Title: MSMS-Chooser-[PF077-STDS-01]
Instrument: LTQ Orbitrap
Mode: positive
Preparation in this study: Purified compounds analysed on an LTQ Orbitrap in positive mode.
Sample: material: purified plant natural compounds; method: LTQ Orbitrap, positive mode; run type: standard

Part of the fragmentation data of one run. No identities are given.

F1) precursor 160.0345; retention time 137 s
79.0216	0.29
80.0209	0.07
80.0250	0.24
81.0174	0.33
82.0207	0.23
106.9998	0.09
116.0051	1.00
117.0028	0.14
118.0016	0.09
125.0104	0.22

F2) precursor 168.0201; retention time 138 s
62.9905	0.52
78.0138	1.00
79.0216	0.52
108.0164	0.59
123.9914	0.21
134.9559	0.22
138.0180	0.54
144.9879	0.23
150.9509	0.37
152.9665	0.22

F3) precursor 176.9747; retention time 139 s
86.0039	0.06
106.9999	0.13
107.9977	0.10
116.0051	1.00
117.0029	0.65
125.0105	0.17
126.0081	0.13
137.9994	0.07
146.0068	0.08
147.0046	0.18

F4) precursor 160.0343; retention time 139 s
79.0216	0.23
80.0209	0.07
80.0250	0.19
81.0174	0.30
82.0207	0.21
106.9998	0.11
116.0051	1.00
117.0027	0.15
118.0013	0.07
125.0104	0.21

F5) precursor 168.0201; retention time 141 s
62.9905	0.51
78.0138	1.00
79.0215	0.48
108.0163	0.52
123.9913	0.26
134.9558	0.21
138.0180	0.52
144.9882	0.21
150.9509	0.41
152.9663	0.25

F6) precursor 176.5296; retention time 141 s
86.0038	0.04
106.9998	0.13
116.0051	1.00
117.0026	0.10
125.0104	0.18
137.0014	0.05
146.0067	0.16

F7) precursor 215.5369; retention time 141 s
56.9655	0.11
70.9809	0.09
134.9787	0.26
152.9890	0.32
156.0174	0.06
163.0388	1.00
164.0411	0.11
165.0218	0.48
167.0049	0.15
174.0272	0.66

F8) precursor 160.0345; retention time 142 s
79.0216	0.27
80.0208	0.07
80.0250	0.22
81.0174	0.31
82.0207	0.22
106.9998	0.10
116.0051	1.00
117.0026	0.13
118.0013	0.09
125.0104	0.25

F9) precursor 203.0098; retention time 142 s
61.0113	0.07
133.0282	0.05
134.9560	0.11
150.9511	0.24
152.9664	0.16
163.0388	1.00
164.0419	0.09
164.9669	0.09
168.9611	0.12
182.9770	0.30

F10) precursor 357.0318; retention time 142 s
56.9654	0.21
61.0113	0.15
70.9810	0.17
84.9600	0.53
102.9702	0.11
163.0382	0.08
278.8723	0.15
279.0174	0.95
296.8817	0.16
297.0276	1.00

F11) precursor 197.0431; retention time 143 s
116.0052	0.54
125.0104	0.11
134.9785	0.18
146.0068	0.25
152.9893	0.25
163.0388	1.00
164.0422	0.55
165.0226	0.26
165.0439	0.74
174.0272	0.40

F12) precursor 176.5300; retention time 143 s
107.0000	0.11
116.0053	1.00
117.0028	0.10
125.0106	0.21
137.0016	0.04
146.0070	0.16
152.9894	0.05
163.0390	0.16

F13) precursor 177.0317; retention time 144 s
56.9656	0.13
107.0001	0.13
116.0053	1.00
117.0030	0.69
125.0107	0.24
126.0082	0.11
134.9787	0.11
147.0048	0.18
152.9894	0.25
163.0390	0.68

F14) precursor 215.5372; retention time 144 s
56.9655	0.12
70.9809	0.06
134.9786	0.20
152.9892	0.35
163.0388	1.00
164.0421	0.08
165.0218	0.59
167.0048	0.14
170.9997	0.07
174.0272	0.94

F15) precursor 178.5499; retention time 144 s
101.0033	0.10
106.9999	0.14
116.0052	1.00
117.0027	0.13
125.0106	0.21
144.0255	0.12
146.0069	0.23
150.9511	0.11
152.9666	0.08
163.0390	0.15

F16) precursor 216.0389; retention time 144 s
56.9655	0.13
70.9812	0.07
134.9785	0.26
152.9893	0.36
156.0161	0.08
163.0388	1.00
164.0424	0.13
165.0218	0.67
167.0048	0.13
174.0271	0.85

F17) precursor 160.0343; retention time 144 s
79.0216	0.21
80.0250	0.18
81.0174	0.27
82.0207	0.19
86.0039	0.07
106.9999	0.13
116.0051	1.00
117.0027	0.14
118.0014	0.07
125.0104	0.21

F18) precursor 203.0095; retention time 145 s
61.0112	0.10
133.0281	0.08
134.9560	0.14
150.9507	0.24
152.9661	0.14
163.0385	1.00
164.0422	0.08
164.9660	0.12
168.9611	0.17
182.9769	0.26

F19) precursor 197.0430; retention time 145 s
116.0050	1.00
117.0029	0.13
125.0104	0.22
146.0067	0.48
152.9888	0.17
163.0386	0.70
164.0420	0.40
165.0220	0.16
165.0437	0.47
174.0268	0.25

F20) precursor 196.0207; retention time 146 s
61.0113	0.08
90.9480	0.12
116.0052	0.33
118.9248	0.08
125.0106	0.09
136.9355	0.08
146.0069	0.16
151.9588	0.14
163.0390	0.31
164.0423	1.00

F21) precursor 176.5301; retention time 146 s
86.0038	0.04
106.9998	0.10
116.0051	1.00
117.0027	0.11
125.0104	0.20
137.0015	0.05
146.0068	0.16

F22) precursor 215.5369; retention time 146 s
56.9654	0.14
134.9784	0.21
142.9962	0.08
152.9893	0.30
163.0388	1.00
164.0420	0.06
165.0220	0.50
167.0049	0.13
170.9996	0.07
174.0268	0.90

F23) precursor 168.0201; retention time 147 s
62.9905	0.49
78.0138	1.00
79.0216	0.45
108.0164	0.55
123.9915	0.29
134.9559	0.23
138.0179	0.47
144.9878	0.21
150.9510	0.31
152.9664	0.21

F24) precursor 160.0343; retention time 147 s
79.0217	0.18
80.0209	0.06
80.0250	0.14
81.0174	0.24
82.0207	0.16
106.9999	0.10
116.0051	1.00
117.0028	0.12
118.0015	0.07
125.0104	0.19

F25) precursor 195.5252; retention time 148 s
61.0112	0.07
72.9376	0.04
90.9478	0.08
105.9170	0.05
118.9246	0.06
124.9352	0.05
136.9352	0.05
151.9586	0.11
163.0386	1.00
164.0420	0.15

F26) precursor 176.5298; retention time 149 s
86.0038	0.04
106.9998	0.13
116.0050	1.00
117.0026	0.10
125.0103	0.16
137.0014	0.05
146.0067	0.18

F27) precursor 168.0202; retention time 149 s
62.9905	0.52
78.0138	1.00
79.0216	0.52
108.0164	0.49
123.9914	0.25
134.9559	0.21
138.0179	0.45
144.9884	0.21
150.9508	0.38
152.9668	0.26

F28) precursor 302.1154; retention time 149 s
61.0112	0.06
62.0191	0.79
71.9298	0.09
72.9376	0.05
90.9478	0.06
151.9586	0.11
161.9431	0.10
179.9536	0.15
223.9432	1.00
241.9537	0.24

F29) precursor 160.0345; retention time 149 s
79.0216	0.18
80.0250	0.16
81.0174	0.23
82.0206	0.15
86.0039	0.07
106.9999	0.11
116.0051	1.00
117.0027	0.14
118.0015	0.07
125.0104	0.22

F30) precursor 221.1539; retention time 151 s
62.0192	0.16
79.0216	0.31
152.9511	0.46
154.9666	0.23
159.0063	0.22
161.0020	1.00
170.9615	0.40
197.9586	0.16
198.9565	0.27
205.9819	0.14

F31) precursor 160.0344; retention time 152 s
79.0217	0.18
80.0250	0.15
81.0174	0.24
82.0207	0.14
95.0090	0.07
106.9999	0.11
116.0052	1.00
117.0027	0.14
118.0014	0.08
125.0105	0.21

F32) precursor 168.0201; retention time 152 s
62.9906	0.61
78.0139	1.00
79.0216	0.58
108.0165	0.64
123.9913	0.27
124.9916	0.27
134.9561	0.25
138.0180	0.53
150.9511	0.47
152.9667	0.27

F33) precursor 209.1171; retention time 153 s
79.0214	0.10
105.0334	0.26
107.0853	0.09
123.0437	0.13
134.9194	0.26
135.0802	0.09
152.9302	0.15
155.9529	0.08
167.9540	0.32
185.9641	1.00

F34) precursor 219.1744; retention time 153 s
61.0112	0.13
134.9557	0.15
150.9507	0.23
152.9665	0.15
159.0064	1.00
168.9615	0.11
178.9459	0.10
196.9561	0.17
200.9988	0.06
219.1741	0.08

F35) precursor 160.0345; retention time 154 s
79.0216	0.15
80.0249	0.11
81.0174	0.18
82.0207	0.12
86.0039	0.06
106.9998	0.10
116.0050	1.00
117.0028	0.12
118.0012	0.06
125.0104	0.22

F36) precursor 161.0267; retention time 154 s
79.0216	0.12
81.0174	1.00
83.0165	0.08
83.0216	0.04
86.0038	0.07
95.0092	0.05
117.0028	0.34
118.0012	0.10
126.0084	0.07

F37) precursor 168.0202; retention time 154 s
62.9905	0.44
78.0138	1.00
79.0216	0.56
108.0164	0.52
123.9913	0.24
134.9560	0.23
138.0180	0.47
144.9879	0.25
150.9508	0.41
152.9663	0.22

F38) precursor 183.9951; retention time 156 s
61.0109	0.06
62.0190	0.30
79.0216	0.50
114.9861	0.18
123.9910	0.48
134.9195	0.10
144.9879	0.48
150.9510	0.21
161.0022	1.00
168.9615	0.28

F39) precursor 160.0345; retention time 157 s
79.0216	0.15
80.0249	0.13
81.0173	0.18
82.0206	0.13
86.0038	0.06
106.9997	0.10
116.0050	1.00
117.0025	0.13
118.0013	0.07
125.0103	0.23

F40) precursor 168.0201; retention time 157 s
61.0113	0.26
62.9906	0.50
78.0139	1.00
79.0217	0.57
108.0166	0.50
123.9914	0.26
124.9910	0.26
138.0181	0.63
144.9880	0.32
150.9512	0.38

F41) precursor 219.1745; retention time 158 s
61.0112	0.14
134.9556	0.17
150.9509	0.19
152.9665	0.18
159.0063	1.00
168.9613	0.12
178.9454	0.09
196.9560	0.20
200.9989	0.10
219.1741	0.09

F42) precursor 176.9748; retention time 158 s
86.0039	0.06
106.9998	0.15
107.9974	0.08
116.0051	1.00
117.0029	0.70
125.0105	0.23
126.0083	0.15
137.9993	0.06
146.0067	0.10
147.0048	0.17

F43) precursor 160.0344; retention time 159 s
79.0216	0.15
80.0249	0.11
81.0174	0.16
82.0207	0.12
86.0038	0.07
106.9998	0.09
116.0050	1.00
117.0027	0.11
118.0012	0.06
125.0104	0.22

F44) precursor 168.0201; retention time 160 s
61.0112	0.23
62.9905	0.55
78.0138	1.00
79.0215	0.65
108.0164	0.67
123.9914	0.25
124.9913	0.25
138.0179	0.47
144.9885	0.23
150.9507	0.42

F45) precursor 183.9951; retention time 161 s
62.0191	0.14
77.9971	0.07
79.0214	0.45
114.9855	0.10
123.9913	0.42
144.9875	0.62
150.9509	0.19
153.9924	0.13
161.0018	1.00
168.9620	0.31

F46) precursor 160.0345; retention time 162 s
79.0216	0.14
80.0249	0.12
81.0173	0.17
82.0207	0.10
86.0038	0.06
95.0091	0.05
106.9997	0.12
116.0050	1.00
117.0027	0.13
125.0104	0.23

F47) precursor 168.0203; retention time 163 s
62.0191	0.21
62.9905	0.56
78.0138	1.00
79.0216	0.51
108.0164	0.50
123.9912	0.30
124.9915	0.26
134.9559	0.22
138.0179	0.52
150.9507	0.40

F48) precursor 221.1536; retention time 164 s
61.0112	0.18
79.0217	0.30
150.9510	0.17
152.9512	0.62
154.9667	0.32
159.0060	0.24
161.0020	1.00
170.9622	0.47
179.9485	0.19
198.9565	0.28

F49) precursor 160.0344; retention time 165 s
79.0216	0.12
80.0249	0.11
81.0173	0.15
82.0206	0.10
86.0038	0.07
95.0089	0.05
106.9997	0.13
116.0050	1.00
117.0025	0.12
125.0103	0.19

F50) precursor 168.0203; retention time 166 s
62.9905	0.46
78.0138	1.00
79.0216	0.55
108.0163	0.62
123.9912	0.31
124.9915	0.25
134.9558	0.19
138.0180	0.50
150.9508	0.41
152.9665	0.26

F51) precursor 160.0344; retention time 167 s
79.0216	0.11
80.0249	0.09
81.0174	0.15
82.0207	0.09
86.0039	0.06
106.9997	0.10
116.0051	1.00
117.0026	0.13
118.0014	0.05
125.0104	0.21

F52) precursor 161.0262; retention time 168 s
79.0216	0.12
81.0174	1.00
83.0166	0.09
86.0038	0.10
95.0090	0.11
107.9978	0.08
117.0029	0.40
118.0014	0.12
126.0083	0.08

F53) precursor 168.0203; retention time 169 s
61.0113	0.25
62.9906	0.54
78.0139	1.00
79.0216	0.68
108.0164	0.57
123.9913	0.23
124.9914	0.29
138.0182	0.62
144.9881	0.25
150.9510	0.40

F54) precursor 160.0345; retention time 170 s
79.0215	0.11
80.0249	0.08
81.0173	0.12
82.0206	0.09
86.0037	0.06
106.9998	0.10
116.0050	1.00
117.0026	0.13
118.0012	0.05
125.0103	0.22

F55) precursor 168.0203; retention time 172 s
61.0113	0.20
62.9905	0.45
78.0138	1.00
79.0215	0.57
108.0164	0.56
123.9912	0.35
124.9916	0.25
138.0180	0.65
150.9510	0.36
152.9660	0.19

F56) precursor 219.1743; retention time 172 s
61.0114	0.15
134.9558	0.20
150.9508	0.24
152.9666	0.20
159.0064	1.00
168.9614	0.19
178.9456	0.15
196.9562	0.31
200.9990	0.10
219.1739	0.08

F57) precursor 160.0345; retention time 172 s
79.0216	0.11
80.0250	0.08
81.0174	0.13
82.0207	0.08
86.0038	0.06
106.9999	0.12
116.0051	1.00
117.0028	0.12
118.0014	0.04
125.0104	0.16

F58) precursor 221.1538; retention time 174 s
79.0217	0.22
101.9501	0.16
152.9516	0.60
154.9671	0.33
159.0065	0.22
161.0020	1.00
170.9619	0.43
197.9584	0.16
198.9561	0.31
205.9818	0.20

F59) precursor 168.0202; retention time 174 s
62.0192	0.19
62.9905	0.48
78.0138	1.00
79.0216	0.78
108.0164	0.61
123.9913	0.27
124.9913	0.29
138.0179	0.44
150.9508	0.46
152.9663	0.22

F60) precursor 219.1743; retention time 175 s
61.0113	0.13
134.9559	0.22
150.9508	0.30
152.9667	0.19
159.0064	1.00
168.9613	0.17
178.9456	0.14
196.9560	0.27
200.9990	0.08
219.1739	0.10

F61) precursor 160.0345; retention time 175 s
79.0216	0.10
80.0249	0.07
81.0173	0.12
82.0206	0.07
86.0039	0.06
106.9998	0.13
116.0050	1.00
117.0027	0.12
118.0013	0.05
125.0104	0.18

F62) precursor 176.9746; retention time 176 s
86.0036	0.08
95.0090	0.05
106.9998	0.14
107.9977	0.10
116.0051	1.00
117.0028	0.74
125.0104	0.19
126.0080	0.17
146.0066	0.05
147.0045	0.14

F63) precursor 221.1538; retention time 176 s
79.0216	0.44
151.9518	0.16
152.9512	0.84
153.9668	0.20
154.9664	0.38
159.0062	0.22
161.0021	1.00
170.9619	0.56
197.9748	0.17
198.9567	0.38

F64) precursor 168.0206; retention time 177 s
62.9905	0.55
78.0138	1.00
79.0216	0.66
108.0165	0.65
123.9912	0.28
124.9915	0.36
134.9559	0.22
138.0181	0.53
150.9507	0.39
152.9665	0.21

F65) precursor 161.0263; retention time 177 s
79.0216	0.13
81.0174	1.00
83.0166	0.05
83.0216	0.06
86.0039	0.15
95.0090	0.11
109.0197	0.05
117.0029	0.53
118.0014	0.17
126.0083	0.10

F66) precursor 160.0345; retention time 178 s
79.0216	0.11
80.0250	0.08
81.0174	0.12
82.0207	0.07
86.0039	0.06
95.0090	0.05
106.9998	0.14
116.0051	1.00
117.0026	0.14
125.0104	0.19

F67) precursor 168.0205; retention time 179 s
62.9905	0.45
78.0138	1.00
79.0216	0.69
108.0165	0.52
123.9912	0.34
124.9912	0.36
138.0179	0.61
144.9882	0.22
150.9505	0.36
152.9659	0.21

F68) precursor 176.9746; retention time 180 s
86.0039	0.07
106.9996	0.15
107.9974	0.12
116.0050	1.00
117.0028	0.76
125.0103	0.24
126.0079	0.15
137.9993	0.09
146.0065	0.09
147.0045	0.17

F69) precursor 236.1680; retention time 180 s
61.0112	0.15
72.9377	0.15
90.9480	0.25
105.9171	0.26
118.9247	0.22
136.9353	0.15
151.9585	0.48
158.1537	1.00
195.9485	0.60
213.9593	0.43

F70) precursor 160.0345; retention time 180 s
79.0216	0.09
80.0249	0.07
81.0174	0.11
82.0207	0.08
86.0038	0.07
95.0090	0.06
106.9998	0.13
116.0050	1.00
117.0026	0.13
125.0103	0.18

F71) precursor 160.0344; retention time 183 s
79.0216	0.08
80.0249	0.07
81.0173	0.11
82.0206	0.07
86.0038	0.06
95.0090	0.06
106.9998	0.13
116.0050	1.00
117.0026	0.13
125.0103	0.18

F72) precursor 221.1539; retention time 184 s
61.0112	0.21
79.0216	0.28
152.9512	0.63
154.9669	0.34
159.0065	0.17
161.0023	1.00
170.9619	0.52
197.9580	0.18
197.9743	0.24
198.9561	0.39

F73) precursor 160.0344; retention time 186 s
79.0216	0.09
80.0249	0.07
81.0173	0.11
82.0206	0.06
86.0038	0.07
95.0090	0.05
106.9997	0.11
116.0050	1.00
117.0026	0.14
125.0104	0.18

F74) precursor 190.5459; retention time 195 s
59.0498	0.10
79.0215	0.09
86.0039	0.05
92.0049	0.09
121.0044	0.06
130.0101	0.12
137.0087	0.08
149.0230	0.35
151.0062	1.00
160.0116	0.82

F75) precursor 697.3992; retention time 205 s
55.0552	0.27
83.0498	1.00
92.0128	0.09
241.0716	0.07
259.0827	0.29
421.3112	0.06
697.3939	0.04

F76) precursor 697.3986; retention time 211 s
55.0550	0.41
83.0497	1.00
241.0714	0.07
259.0817	0.32
403.3022	0.05
421.3102	0.05

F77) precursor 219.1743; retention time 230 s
61.0113	0.16
134.9560	0.38
150.9510	0.46
152.9664	0.34
159.0064	1.00
168.9612	0.28
178.9455	0.25
196.9564	0.47
200.9989	0.09
219.1743	0.32

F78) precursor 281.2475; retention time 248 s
84.9599	0.44
102.9701	0.12
162.9732	0.21
180.9839	1.00
198.9945	0.22
203.8070	0.05
240.9867	0.14

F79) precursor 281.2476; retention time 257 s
84.9599	0.41
102.9703	0.06
162.9736	0.25
180.9838	1.00
198.9949	0.21
240.9877	0.14

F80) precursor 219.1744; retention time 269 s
61.0112	0.19
133.9593	0.16
134.9559	0.36
150.9508	0.63
152.9663	0.43
159.0064	1.00
168.9615	0.32
178.9456	0.27
196.9564	0.56
219.1737	0.28

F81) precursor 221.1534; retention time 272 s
61.0114	0.17
79.0215	0.26
101.9497	0.18
122.9405	0.16
152.9512	1.00
154.9668	0.41
161.0016	0.45
170.9616	0.84
197.9743	0.20
198.9562	0.51

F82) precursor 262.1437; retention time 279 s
101.9494	0.05
154.9673	0.05
192.9630	0.04
193.9635	0.11
194.9699	0.05
197.9741	0.11
198.9557	0.05
238.9599	0.06
247.1213	0.07
262.1432	1.00

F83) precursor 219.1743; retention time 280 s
61.0113	0.20
133.9590	0.12
134.9558	0.41
150.9508	0.64
152.9663	0.39
159.0063	1.00
168.9613	0.34
178.9460	0.29
196.9559	0.56
219.1741	0.21

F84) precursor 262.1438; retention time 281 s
85.9625	0.07
92.0116	0.07
101.9496	0.07
193.9625	0.20
194.9677	0.07
197.9735	0.10
198.9568	0.10
215.9851	0.09
238.9611	0.10
262.1432	1.00

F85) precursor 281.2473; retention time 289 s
75.9164	0.06
84.9600	0.42
95.0857	0.06
149.0230	0.09
151.0290	0.08
162.9734	0.24
166.8860	0.06
180.9840	1.00
198.9939	0.24
240.9878	0.21

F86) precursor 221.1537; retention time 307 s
79.0216	0.20
101.9502	0.13
122.9406	0.17
152.9512	1.00
154.9666	0.49
161.0024	0.30
170.9614	0.78
197.9575	0.14
197.9745	0.20
198.9571	0.40

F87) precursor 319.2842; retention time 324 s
61.0113	0.07
84.9600	0.49
89.0598	0.07
102.9705	0.07
151.0958	0.07
162.9731	0.31
180.9838	1.00
198.9943	0.24
240.9875	0.45
296.8825	0.08

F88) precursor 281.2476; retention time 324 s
77.8872	0.05
83.0043	0.05
84.9600	0.48
95.0853	0.09
128.0633	0.06
162.9732	0.27
180.9837	1.00
198.9937	0.15
240.9873	0.07

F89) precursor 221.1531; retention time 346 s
61.0112	0.10
79.0216	0.20
111.0804	0.10
122.9409	0.16
152.9514	1.00
154.9669	0.45
156.9469	0.11
170.9620	0.66
198.9563	0.46
216.9675	0.11

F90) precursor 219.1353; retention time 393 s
61.0112	0.09
79.0217	0.08
133.9590	0.17
134.9560	0.64
150.9509	1.00
152.9664	0.71
168.9614	0.53
178.9456	0.52
195.9585	0.14
196.9562	0.91

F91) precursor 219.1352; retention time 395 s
79.0217	0.13
133.9591	0.15
134.9559	0.80
150.9510	1.00
152.9666	0.77
168.9616	0.59
178.9458	0.58
195.9595	0.13
196.9563	0.98
219.1350	0.11

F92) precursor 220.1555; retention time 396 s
61.0113	0.11
72.9376	0.04
79.0215	0.10
90.9479	0.06
134.9557	0.74
150.9508	1.00
152.9664	0.77
168.9612	0.55
178.9455	0.50
196.9560	0.93

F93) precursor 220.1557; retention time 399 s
61.0113	0.09
72.9376	0.06
79.0217	0.11
90.9480	0.06
134.9560	0.73
150.9510	1.00
152.9666	0.73
168.9615	0.49
178.9458	0.39
196.9565	0.80

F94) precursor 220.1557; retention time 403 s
61.0113	0.10
72.9376	0.05
79.0216	0.10
90.9479	0.05
134.9560	0.74
150.9510	1.00
152.9666	0.72
168.9615	0.53
178.9457	0.50
196.9564	0.87

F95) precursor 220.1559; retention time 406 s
61.0111	0.11
72.9374	0.05
79.0215	0.09
90.9476	0.06
134.9556	0.74
150.9506	1.00
152.9662	0.73
168.9611	0.55
178.9453	0.53
196.9559	0.94

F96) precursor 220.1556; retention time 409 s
61.0113	0.11
72.9376	0.07
79.0217	0.10
90.9480	0.05
134.9559	0.71
150.9509	1.00
152.9666	0.72
168.9614	0.49
178.9458	0.49
196.9563	0.87

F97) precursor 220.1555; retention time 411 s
61.0113	0.11
72.9375	0.05
79.0217	0.11
134.9559	0.75
150.9509	1.00
152.9665	0.70
168.9614	0.51
178.9456	0.39
196.9563	0.80
220.1558	0.06

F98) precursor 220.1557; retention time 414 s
61.0113	0.09
72.9377	0.05
79.0218	0.10
134.9561	0.75
150.9511	1.00
152.9668	0.78
168.9617	0.53
178.9460	0.45
196.9565	0.86
220.1558	0.05

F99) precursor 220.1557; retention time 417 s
61.0113	0.10
79.0217	0.09
90.9477	0.06
134.9559	0.71
150.9510	1.00
152.9666	0.74
168.9614	0.55
178.9457	0.48
196.9563	0.81
220.1556	0.08

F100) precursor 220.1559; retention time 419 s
61.0114	0.12
79.0216	0.09
134.9561	0.74
150.9512	1.00
152.9668	0.76
168.9616	0.57
177.1132	0.06
178.9459	0.45
196.9566	0.87
220.1555	0.10
